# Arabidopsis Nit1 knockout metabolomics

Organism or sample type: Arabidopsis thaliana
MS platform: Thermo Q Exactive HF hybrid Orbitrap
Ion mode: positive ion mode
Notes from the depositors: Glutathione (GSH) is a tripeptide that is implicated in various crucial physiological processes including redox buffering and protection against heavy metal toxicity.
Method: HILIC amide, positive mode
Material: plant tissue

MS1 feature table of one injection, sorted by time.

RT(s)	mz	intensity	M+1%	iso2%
304	377.161	1.6e6	-	-
304	466.219	1.5e6	22	-
304	600.229	1.2e6	36	-
304	111.092	1.1e6	-	-
304	365.192	7.7e6	18	-
304	400.237	1.9e6	19	-
304	85.076	1.2e6	-	-
305	175.115	3.0e6	14	-
306	579.172	8.6e6	35	9
306	433.113	2.7e6	20	-
306	72.081	1.7e6	-	-
307	70.065	5.1e6	-	-
307	116.071	5.0e6	6	-
307	140.071	4.3e6	-	-
307	176.111	2.3e6	-	-
307	196.046	8.1e6	6	7
307	105.111	6.3e6	-	-
308	117.057	4.0e6	10	-
308	131.069	2.6e6	-	-
308	124.112	2.2e6	-	-
309	204.088	3.0e6	4	7
309	481.135	2.6e6	20	16
309	464.108	1.9e6	-	-
309	249.116	2.6e6	15	-
311	301.140	3.5e6	16	-
311	302.124	2.9e6	-	-
311	291.182	1.3e6	23	-
311	276.127	1.0e6	-	-
311	405.169	1.0e6	-	-
311	506.166	3.7e6	26	-
311	88.076	3.4e6	-	-
311	326.124	1.3e6	15	-
312	127.039	3.6e6	-	-
312	510.356	3.1e6	32	-
312	208.083	2.2e6	11	7
312	254.085	7.3e6	13	3
312	416.138	6.7e6	20	4
312	132.048	4.7e6	5	4
312	370.136	2.1e6	18	-
312	457.207	2.0e6	25	-
312	191.143	1.9e6	15	-
312	182.031	1.4e6	-	-
312	209.154	1.3e6	-	-
312	133.101	1.2e6	-	-
312	474.234	1.0e6	21	-
313	284.134	1.2e6	8	-
313	100.076	6.8e6	-	-
313	520.341	2.3e6	30	-
314	213.037	6.4e6	5	8
314	162.055	4.0e6	19	-
314	252.090	2.0e6	13	-
314	111.044	1.9e6	4	-
314	270.155	9.0e6	10	2
314	73.065	1.8e6	-	-
314	145.050	1.4e6	15	-
314	166.073	1.3e6	-	-
314	85.029	1.1e6	-	-
315	319.145	3.3e6	20	-
315	518.325	1.7e6	30	-
315	219.059	1.2e6	-	-
315	117.057	7.2e6	9	-
315	558.191	4.5e6	28	6
315	189.048	2.5e6	13	-
315	99.778	2.0e6	-	-
315	99.781	1.2e6	-	-
315	162.037	1.1e6	-	-
315	317.026	9.8e5	-	-
316	177.048	5.6e6	10	4
316	513.133	5.0e6	21	10
316	147.055	2.9e6	-	-
316	96.044	2.2e6	-	-
316	145.052	1.7e6	12	-
316	132.045	1.2e6	-	-
316	155.060	9.7e5	-	-
316	153.128	5.0e6	11	-
316	381.112	2.1e6	21	-
317	448.182	2.5e6	20	-
317	368.228	2.2e6	21	-
317	100.076	8.1e6	-	-
317	269.102	1.7e6	18	-
317	113.071	1.3e6	-	-
318	96.045	9.1e6	5	-
318	127.039	6.3e6	6	-
318	324.148	3.6e6	14	8
318	130.050	3.1e6	-	-
318	396.223	2.0e6	21	-
318	193.090	1.5e6	-	-
318	175.079	1.1e6	-	-
318	88.076	3.9e6	-	-
318	102.128	3.8e6	-	-
318	252.109	1.6e6	-	-
319	370.136	7.8e6	16	9
319	190.072	1.7e6	-	-
319	467.119	1.4e6	13	14
319	110.097	1.3e6	-	-
319	287.124	7.5e6	12	5
319	169.257	7.1e6	5	-
319	346.150	6.4e6	17	2
319	66.116	1.8e6	-	-
320	520.341	3.9e6	28	-
320	513.121	3.6e6	22	8
320	68.130	1.7e6	-	-
320	496.093	1.0e6	-	-
320	116.071	1.0e6	-	-
320	84.126	9.7e5	-	-
320	516.172	6.9e6	26	5
320	294.098	1.2e6	14	-
321	170.140	7.7e6	6	-
321	496.340	4.1e6	29	-
321	464.213	3.9e6	18	-
322	239.151	1.9e6	15	-
322	303.106	1.5e6	-	-
322	286.129	1.3e6	-	-
322	92.037	1.2e6	-	-
322	298.150	5.6e6	12	-
322	518.325	3.3e6	23	-
322	101.060	1.6e6	-	-
322	76.076	1.2e6	-	-
322	174.113	1.2e6	-	-
323	232.130	1.9e6	-	-
323	118.032	8.5e6	-	-
323	99.055	8.3e6	4	-
323	81.045	3.7e6	5	-
324	134.081	6.5e6	6	-
324	247.075	4.9e6	10	-
324	252.109	3.5e6	9	-
324	520.341	1.8e6	28	-
324	310.148	5.1e6	19	5
324	191.049	3.5e6	6	-
324	144.066	1.1e6	-	-
324	376.161	1.1e6	-	-
324	220.108	1.0e6	-	-
325	363.069	8.7e6	17	-
325	496.341	2.0e6	26	-
325	488.140	1.5e6	38	-
325	428.156	1.0e6	-	-
325	207.077	9.7e5	-	-
325	531.129	5.7e6	23	-
325	138.091	3.7e6	-	-
325	703.149	3.4e6	39	-
325	361.122	2.4e6	7	-
325	719.123	1.7e6	29	-
325	305.117	1.3e6	-	-
326	100.076	7.5e6	-	-
326	89.528	7.1e6	-	-
326	385.125	6.1e6	17	-
326	261.164	2.2e6	-	-
326	326.064	1.1e6	-	-
326	339.071	1.1e6	-	-
326	175.039	8.4e6	11	-
326	89.526	7.6e6	-	-
326	147.044	6.6e6	8	-
326	91.054	4.2e6	6	-
326	225.076	2.9e6	-	-
326	366.178	1.7e6	-	-
326	89.777	1.2e6	-	-
326	103.054	1.2e6	-	-
327	340.079	4.8e6	-	-
327	699.197	4.8e6	30	-
327	499.106	4.2e6	18	-
327	119.049	3.9e6	-	-
327	807.346	1.5e6	55	-
327	482.079	1.4e6	-	-
327	473.141	9.9e5	-	-
327	234.124	1.6e6	12	-
328	270.155	8.3e6	11	-
328	253.129	6.3e6	11	-
329	104.107	6.8e6	-	-
329	133.061	2.8e6	-	-
329	414.162	2.4e6	-	-
329	126.066	1.9e6	-	-
329	125.071	1.9e6	-	-
329	174.055	1.8e6	-	-
329	115.050	1.5e6	-	-
329	120.066	1.5e6	-	-
329	252.109	1.3e6	-	-
329	161.100	1.2e6	-	-
329	460.145	1.2e6	-	-
329	261.164	2.7e6	9	-
329	92.037	1.3e6	-	-
329	127.039	1.0e6	-	-
329	158.081	7.1e6	-	-
330	182.064	7.4e6	9	5
330	344.117	4.0e6	17	-
330	145.050	1.6e6	-	-
330	85.029	1.4e6	-	-
330	100.076	7.6e6	-	-
330	96.081	4.4e6	-	-
330	453.103	4.1e6	15	11
330	436.077	1.8e6	-	-
330	229.107	1.1e6	-	-
331	146.064	5.0e6	8	-
331	412.161	3.4e6	-	-
331	647.272	2.7e6	34	-
331	191.143	2.0e6	-	-
331	395.131	1.0e6	-	-
331	406.171	9.6e5	-	-
331	532.218	4.4e6	-	-
331	148.079	4.0e6	10	-
331	320.134	2.3e6	-	-
